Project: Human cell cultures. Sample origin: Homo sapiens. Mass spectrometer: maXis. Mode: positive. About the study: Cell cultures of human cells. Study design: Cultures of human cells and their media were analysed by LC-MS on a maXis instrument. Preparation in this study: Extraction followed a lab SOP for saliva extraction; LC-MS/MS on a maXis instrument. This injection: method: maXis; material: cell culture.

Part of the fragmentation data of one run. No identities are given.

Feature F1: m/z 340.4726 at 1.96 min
Mass	86.0604	114.0389	132.0149	158.0820	160.0433	161.0426	176.0924	177.0921	186.0877	190.0558	204.0327	221.1224	230.0518	245.1408	246.1207	263.1471	264.1502	302.1174
Abund	7	13	4	8	100	5	70	5	11	9	4	4	12	4	4	23	8	5

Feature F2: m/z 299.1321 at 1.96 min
Mass	114.0370	160.0457	168.0744	174.0515	184.9290	186.0918	193.9989	203.1040	204.1005	210.1130	217.0633	219.2110	220.1078	221.1203	245.1328	246.1127	263.1482	281.1361
Abund	22	100	15	10	12	12	10	10	38	11	11	10	45	27	12	19	69	10

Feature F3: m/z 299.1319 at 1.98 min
Mass	114.0365	136.0779	160.0431	161.0408	162.0408	176.0728	179.1035	186.0880	203.1148	204.0976	217.0650	220.1113	221.0423	221.1248	246.1202	263.1453	286.1123	299.1282
Abund	12	3	100	4	7	3	4	5	3	10	4	15	3	9	17	37	3	44

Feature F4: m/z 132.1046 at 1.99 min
Mass	95.0449	113.9658	132.1018
Abund	5	50	100

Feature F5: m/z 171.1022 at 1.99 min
Mass	93.0704	96.0792	128.0626	130.9714	149.9382	153.0944	155.0855	171.0992
Abund	12	15	12	5	2	10	5	100

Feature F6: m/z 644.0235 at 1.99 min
Mass	176.0717	211.1011	281.1266	320.8190	325.8607	326.0821	398.2001	403.0630	404.9650	478.6771	507.0271	512.2162	530.2906	540.7391	541.4594	639.8034
Abund	73	98	97	54	56	100	82	57	71	90	89	63	69	87	81	20

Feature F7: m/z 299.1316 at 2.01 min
Mass	111.1153	114.0367	132.0784	160.0406	169.0636	176.0887	186.0827	220.0452	220.1099	221.1290	228.1093	229.1177	246.1196	253.9218	263.1464	283.1773	287.0859	299.1352
Abund	21	27	34	100	27	20	32	19	19	41	24	21	28	19	81	45	26	66

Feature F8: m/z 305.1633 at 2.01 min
Mass	107.0872	119.0966	129.8461	160.0453	175.0356	176.0960	194.9446	205.1286	281.0194
Abund	97	84	46	100	56	45	52	61	41

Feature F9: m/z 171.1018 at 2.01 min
Mass	89.9442	130.9673	155.0617	171.1014
Abund	31	17	8	100

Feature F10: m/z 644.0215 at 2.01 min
Mass	226.1224	228.8112	302.8569	306.8763	316.3478	322.9709	325.0154	397.8509	413.2606	415.0827	424.8517	443.8605	444.2141	513.9454	533.6423	543.8008	580.5239	604.0895
Abund	64	57	45	90	22	50	52	44	38	44	61	38	68	50	85	15	100	53

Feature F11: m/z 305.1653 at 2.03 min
Mass	160.0437	176.0965	224.0948	242.1091	246.1358	263.1449	287.9144	303.0987	303.1606
Abund	58	81	68	49	67	100	43	49	60

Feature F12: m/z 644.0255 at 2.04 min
Mass	175.0335	251.1180	254.0268	265.1587	282.8989	323.1009	343.0337	349.0070	373.9064	389.0113	390.1481	404.9539	423.9441	448.7728	465.3298	513.9365	640.7805	644.0302
Abund	18	6	18	20	16	17	19	22	16	14	12	15	9	10	13	11	20	100

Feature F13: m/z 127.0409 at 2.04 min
Mass	125.9627	127.0424
Abund	17	100

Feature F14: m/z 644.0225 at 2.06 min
Mass	152.0741	251.1035	255.1595	264.0581	279.1022	340.9330	397.0719	411.4407	463.0360	467.6781	479.1418	544.2072	590.2560	605.2416	605.7449	606.2148	632.2583	644.0135
Abund	8	18	9	7	9	12	8	9	8	14	12	9	7	23	14	8	12	100

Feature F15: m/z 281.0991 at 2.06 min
Mass	80.9479	91.0525	100.0233	117.0883	118.0312	126.0540	146.0283	159.0464	188.0290	201.0440	235.8826	263.1237	265.1339	275.0510	281.0998
Abund	13	14	11	5	15	21	100	4	10	9	12	9	9	9	37

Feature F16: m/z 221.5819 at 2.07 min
Mass	102.0568	115.0642	120.0422	130.0505	135.9648	147.0144	148.0512	149.0447	177.0662	177.1245
Abund	14	10	14	50	9	13	100	28	21	15

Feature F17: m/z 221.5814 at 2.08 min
Mass	102.0569	103.0610	120.0437	130.0530	148.0546	176.0578	177.0650	194.0544	204.0131	216.0943
Abund	14	24	49	60	100	19	40	16	7	21

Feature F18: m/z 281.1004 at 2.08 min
Mass	100.0153	113.9640	146.0312	177.1080	178.0071	181.1091	216.0217	257.0286	279.1552	281.1007
Abund	14	15	26	21	42	34	25	23	17	100

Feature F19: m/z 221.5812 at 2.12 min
Mass	91.0415	102.0580	102.9463	106.0428	120.0479	130.0506	131.0568	134.0307	134.0554	148.0554	149.0601	176.0553	177.0623	177.0968	178.0744	186.0720	187.0669	191.0685
Abund	5	14	5	12	21	35	8	4	9	100	5	34	12	5	7	5	4	6

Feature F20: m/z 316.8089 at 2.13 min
Mass	114.0299	127.0508	148.0528	155.1117	160.0408	176.0518	176.0922	194.0835	195.0558	199.1092	205.0397	209.0865	239.1259	263.1525	277.1071	292.1474	295.0965	298.8593
Abund	28	22	30	27	46	20	78	40	33	22	19	22	20	100	17	30	34	25

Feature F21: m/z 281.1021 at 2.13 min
Mass	146.0247	211.1531	217.0550	222.0336	259.0544	261.9027	263.0534	281.0981
Abund	22	6	6	8	3	10	5	100

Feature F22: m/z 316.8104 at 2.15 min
Mass	102.0912	110.0609	114.0409	140.0720	158.0810	160.0440	162.0389	176.0898	177.0943	204.0983	217.0667	220.0467	221.1214	221.1373	246.1157	263.1465	264.1513	307.6642
Abund	16	11	11	15	18	56	13	24	13	28	33	19	16	13	41	100	13	12

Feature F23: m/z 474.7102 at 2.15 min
Mass	160.0420	176.0741	176.0941	217.0653	221.1227	246.1208	247.1190	263.1481	308.1465	312.1175	335.1022	351.1465	351.1655	379.6689	385.1787	395.1827	395.6829	439.2137
Abund	96	13	31	44	27	41	15	100	15	16	60	22	21	19	16	21	15	28

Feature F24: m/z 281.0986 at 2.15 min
Mass	91.0551	100.0240	146.0288	147.0242	163.0272	167.9966	176.0948	211.1149	224.0190	251.7923	263.1848	263.9161	281.0956
Abund	22	29	94	29	13	16	21	13	19	4	11	20	100

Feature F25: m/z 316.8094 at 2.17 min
Mass	91.0557	109.0296	110.0639	140.0695	158.0848	159.0623	160.0418	161.0485	162.0516	176.0930	204.0932	217.0643	220.0432	221.1215	246.1315	263.1457	264.1462	283.1402
Abund	14	9	12	15	17	7	81	8	8	42	16	10	8	15	7	100	12	7

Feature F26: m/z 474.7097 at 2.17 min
Mass	160.0448	176.0744	204.1049	218.0753	221.1274	246.1154	263.1461	289.1062	295.0925	386.1948	395.1934	439.1924	439.2156	440.2174	443.2068	458.6682	458.7052	459.1937
Abund	100	27	32	23	21	36	68	22	23	31	26	23	26	18	26	36	35	35

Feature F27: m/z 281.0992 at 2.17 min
Mass	100.0222	118.0707	136.0731	136.1062	146.0257	163.0776	171.1366	172.0662	193.0870	194.0773	245.1897	254.0824	273.1059	279.1872
Abund	16	9	36	17	100	20	29	17	20	16	16	11	15	13

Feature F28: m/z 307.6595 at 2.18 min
Mass	84.0841	110.0636	139.1121	159.1174	160.0447	162.0305	176.0214	176.0575	176.0979	220.0466	221.1296	246.1228	263.1344	264.1548	273.0551	291.0184	293.0736	295.0945
Abund	46	61	35	33	74	39	33	100	87	38	50	71	35	55	28	27	23	50

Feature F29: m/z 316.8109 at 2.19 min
Mass	91.0531	114.0359	115.0401	140.0712	158.0823	160.0432	161.0465	176.0696	176.0927	186.0848	204.0957	217.0648	220.0465	221.1234	246.1196	263.1454	264.1529	299.1357
Abund	10	16	10	31	10	100	8	15	42	8	12	26	11	8	24	100	9	5

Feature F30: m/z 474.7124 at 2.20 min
Mass	114.0373	140.0680	160.0431	176.0665	176.0898	217.0653	220.0479	221.1238	246.1208	263.1462	335.1154	336.1081	351.1566	379.1812	395.1765	408.1863	439.2191	458.6816
Abund	19	15	100	13	16	12	15	21	27	48	19	11	25	11	12	11	12	30

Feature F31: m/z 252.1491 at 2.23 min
Mass	107.0730	111.0442	129.0536	155.0786	173.0814	199.1014	200.1042	217.1067	218.1056	222.0473	223.1364	235.0594	235.1181
Abund	25	21	25	12	31	23	9	100	35	9	5	13	68

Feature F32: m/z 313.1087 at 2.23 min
Mass	130.0537	132.1029	137.1286	176.0531	177.0934	184.0286	203.1755	204.1084	263.1513	269.1028	295.0959	299.1373	313.1120
Abund	18	21	23	29	19	41	16	19	19	16	100	40	60

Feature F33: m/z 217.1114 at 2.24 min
Mass	111.0475	118.0846	129.0543	155.0746	155.0983	173.0806	217.1085
Abund	6	6	9	7	6	36	100

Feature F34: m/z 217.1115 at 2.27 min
Mass	94.0704	111.0449	129.0585	155.0717	173.0802	177.0401	180.1456	198.9333	199.1054
Abund	22	26	14	51	100	24	24	22	14

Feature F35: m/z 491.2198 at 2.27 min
Mass	187.0697	214.9963	257.0971	258.0997	263.1487	265.1773	271.0251	291.0871	315.0625	318.0306	321.2710	360.1127	365.1560	387.4637	411.7724	411.8800	434.1672	472.9361
Abund	6	11	100	17	11	6	9	6	10	10	9	11	5	14	6	13	8	4

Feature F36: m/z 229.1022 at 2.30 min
Mass	97.1006	105.9310	154.0465	165.0941	180.9745	183.0930	184.0837	215.0235	229.0984
Abund	3	8	11	7	9	68	19	14	100

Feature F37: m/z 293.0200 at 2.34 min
Mass	156.0106	191.9765	202.1053	245.9510	264.0664	276.9699	291.1483
Abund	77	100	90	68	82	43	82

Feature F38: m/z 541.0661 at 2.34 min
Mass	108.0489	156.0116	176.0827	263.1451	269.1531	271.0313	271.1152	272.0380	273.0393	295.0992	326.9929	429.8278	498.4924	502.0814	505.0033	516.5128	519.0152	524.0905
Abund	5	49	4	8	8	100	17	7	12	5	5	4	6	5	5	5	6	4

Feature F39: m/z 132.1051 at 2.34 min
Mass	86.0742	86.1003	132.1025
Abund	9	41	100

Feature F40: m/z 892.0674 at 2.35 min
Mass	156.0124	160.0463	206.9819	228.9254	253.0705	271.0323	272.0331	393.9749	477.9783	480.9887	540.0003	621.9170	622.0259	622.1312	623.0383	745.8942	790.7686	834.5961
Abund	17	6	6	8	6	66	8	5	6	6	6	5	100	5	10	6	5	8

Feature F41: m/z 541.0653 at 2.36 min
Mass	92.0530	108.0450	142.9385	156.0130	158.0010	177.9754	205.0557	271.0313	271.1088	271.1330	272.0347	272.1206	273.0269	293.0152	373.1714	444.1972	537.2998
Abund	2	7	3	14	2	4	2	100	3	2	24	2	7	3	2	2	3

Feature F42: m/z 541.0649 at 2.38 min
Mass	108.0408	116.0230	156.0120	157.0161	160.0492	176.0877	210.1170	271.0299	271.1286	272.0332	273.0274	458.0955	476.7106
Abund	2	2	21	5	2	3	2	100	2	14	6	2	2

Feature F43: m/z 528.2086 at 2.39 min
Mass	103.1195	110.0671	140.0698	158.0827	160.0416	171.0625	176.0780	194.0987	217.0616	258.0710	333.1421	335.1097	343.1161	351.1516	369.1591	479.8990	512.1980	528.2136
Abund	10	19	100	9	10	10	16	61	30	11	13	16	12	27	26	10	9	11

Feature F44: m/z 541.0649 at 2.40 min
Mass	156.0123	271.0323	272.0354	273.0302
Abund	20	100	12	11

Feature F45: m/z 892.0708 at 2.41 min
Mass	156.0076	254.9193	271.0327	272.0376	273.0226	289.9397	291.9369	331.9612	333.9481	334.9714	413.9689	456.0129	475.9872	540.0044	622.0297	623.0376	719.3743	889.0704
Abund	17	3	51	13	13	6	4	5	3	4	4	4	5	8	100	21	4	4

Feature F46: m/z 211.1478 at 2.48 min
Mass	154.0765	167.2061	175.0943	194.2293	195.1341	211.1457
Abund	27	4	16	5	13	100

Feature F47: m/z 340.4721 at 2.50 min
Mass	112.0767	114.0391	144.0479	158.0820	160.0443	176.0919	186.0832	190.0537	194.1050	204.1050	221.1237	230.0495	231.0480	246.1179	263.1483	291.1434	295.1064	326.1362
Abund	10	10	11	27	48	100	11	25	10	10	16	26	10	13	33	11	17	15

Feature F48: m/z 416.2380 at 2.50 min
Mass	123.1210	162.0777	164.9124	171.1051	175.0368	176.0962	202.1137	216.0638	216.1239	218.1281	239.1302	283.8489	315.0806	337.0265	368.9674	370.1840	371.1319	414.6592
Abund	41	27	22	34	36	36	67	28	100	30	41	25	34	10	44	8	26	22

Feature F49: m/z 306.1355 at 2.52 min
Mass	86.0607	91.0564	158.0805	160.0402	176.0917	180.0987	184.0619	185.1253	193.0655	204.0915	223.0926	245.0613	246.1226	248.0836	263.1453	264.1483	299.1115	302.1291
Abund	7	10	8	6	56	9	15	5	5	8	6	15	6	6	100	13	10	6

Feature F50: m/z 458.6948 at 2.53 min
Mass	98.0633	158.0800	170.9823	176.0918	203.1131	204.0903	221.1177	246.1171	247.0563	263.1472	264.1497	276.8957	343.2113	362.1614	378.1853	392.1242	412.1464	455.9404
Abund	20	24	16	56	25	20	34	27	15	100	22	19	23	25	27	23	26	29

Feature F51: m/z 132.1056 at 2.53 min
Mass	85.0043	86.1002	113.9634	132.1034
Abund	11	27	7	100

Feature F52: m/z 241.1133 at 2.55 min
Mass	84.0822	91.0568	114.0377	130.0875	141.1060	147.1149	148.1079	160.0433	161.0461	185.0762	200.0446	204.1339	217.0641	218.0682	218.1093	222.0465	239.1275	241.1099
Abund	22	10	16	17	6	24	3	100	12	3	3	8	11	3	3	3	3	8

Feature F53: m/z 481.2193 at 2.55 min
Mass	84.0575	147.1153	148.1099	160.0519	176.0696	185.1718	204.1380	205.1328	217.0663	228.0398	283.1031	322.1820	335.1009	455.0102	455.9535	468.1769	473.6819	481.2126
Abund	7	19	7	8	12	8	11	11	9	7	7	61	13	10	8	8	9	100

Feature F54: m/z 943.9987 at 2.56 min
Mass	171.0757	242.1484	243.1030	340.1780	370.2177	403.3362	438.2031	490.2610	611.7825	650.9564	657.3792	734.9872	774.1750	775.0001	777.7093	818.2212	941.6320	944.0042
Abund	19	16	20	14	16	16	14	17	15	15	23	16	18	14	17	16	23	100

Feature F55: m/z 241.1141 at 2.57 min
Mass	84.0826	91.0562	92.0583	114.0409	116.0722	123.1178	130.0876	141.1024	147.1143	160.0426	161.0476	162.0400	176.0687	204.1345	217.0634	218.1093	220.0429	241.1105
Abund	24	4	2	4	4	2	14	15	24	100	10	7	9	7	8	4	8	5

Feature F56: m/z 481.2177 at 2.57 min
Mass	130.0888	141.1010	147.1131	160.0406	174.0535	200.0398	204.1407	217.0656	264.7968	305.1635	312.0932	322.1684	323.1728	329.1555	332.1537	359.2007	369.1167	481.2145
Abund	14	11	9	14	7	10	10	17	7	10	7	30	10	8	7	9	7	100

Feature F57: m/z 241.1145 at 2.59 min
Mass	84.0868	87.0262	91.0578	114.0345	123.1134	128.0542	130.0876	141.1021	147.1142	160.0442	161.0439	176.0889	204.1432	218.9570	220.0376	220.0598	223.1723	232.1072
Abund	20	11	14	15	9	11	27	3	36	100	11	14	14	9	7	6	16	17

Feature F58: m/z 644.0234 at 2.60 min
Mass	235.0786	236.9363	250.1388	251.1114	260.9514	306.0028	311.1466	359.7716	390.8275	399.8177	461.0341	518.8499	530.9804	543.0989	559.7095	588.7744	640.3831	642.5222
Abund	53	81	20	70	29	38	60	58	49	78	48	51	52	51	34	45	19	100

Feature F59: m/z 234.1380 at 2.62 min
Mass	111.0463	112.0486	129.0520	155.0722	155.0951	173.0820	174.0870	217.1073	218.1116
Abund	13	2	3	7	2	30	7	100	5

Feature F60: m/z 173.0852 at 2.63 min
Mass	83.9294	89.0600	111.0471	118.9761	126.9844	129.0529	148.9813	150.9447	155.0607	156.0772	173.0825
Abund	22	36	23	24	21	15	58	15	21	42	100
